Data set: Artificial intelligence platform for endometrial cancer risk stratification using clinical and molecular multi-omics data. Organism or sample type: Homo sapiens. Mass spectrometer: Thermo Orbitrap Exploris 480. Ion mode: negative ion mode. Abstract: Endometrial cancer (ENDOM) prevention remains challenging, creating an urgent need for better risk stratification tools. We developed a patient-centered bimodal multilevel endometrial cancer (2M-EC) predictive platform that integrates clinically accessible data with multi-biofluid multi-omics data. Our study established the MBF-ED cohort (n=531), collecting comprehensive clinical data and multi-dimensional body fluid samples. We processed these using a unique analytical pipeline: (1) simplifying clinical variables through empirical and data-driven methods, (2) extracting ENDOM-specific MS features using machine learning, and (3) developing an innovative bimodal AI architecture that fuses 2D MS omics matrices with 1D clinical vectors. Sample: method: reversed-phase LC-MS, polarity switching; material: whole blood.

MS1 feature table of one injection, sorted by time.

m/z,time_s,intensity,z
433.333,485,1.4e6,-
577.374,485,1.3e6,-
1193.678,485,1.2e6,-
578.302,485,1.0e6,-
1169.679,485,1.0e6,-
764.486,485,7.7e5,-
262.620,485,7.1e5,-
407.244,486,1.2e6,-
447.348,486,6.9e5,-
276.161,486,6.7e5,-
487.327,486,6.9e6,1
377.199,486,2.1e6,1
184.984,486,1.6e6,-
149.010,486,1.3e6,-
301.157,486,1.2e6,-
397.259,486,1.1e6,-
166.040,486,9.2e5,-
383.280,486,8.3e5,-
365.233,486,7.9e5,-
165.041,487,6.9e6,-
1097.678,487,4.8e6,-
660.349,487,3.9e6,1
1071.661,487,2.4e6,1
211.170,487,1.9e6,-
556.304,487,1.5e6,-
830.554,487,7.5e5,-
690.470,487,6.6e5,-
608.356,487,6.6e5,-
333.154,487,6.5e5,-
469.316,487,6.0e5,-
496.305,488,6.0e6,1
540.331,488,4.1e6,1
466.294,488,3.0e6,-
554.300,488,3.0e6,-
716.487,488,2.4e6,1
482.295,488,1.7e6,-
509.294,488,1.4e6,1
301.202,488,1.1e6,-
475.306,488,1.1e6,1
408.284,488,7.9e5,-
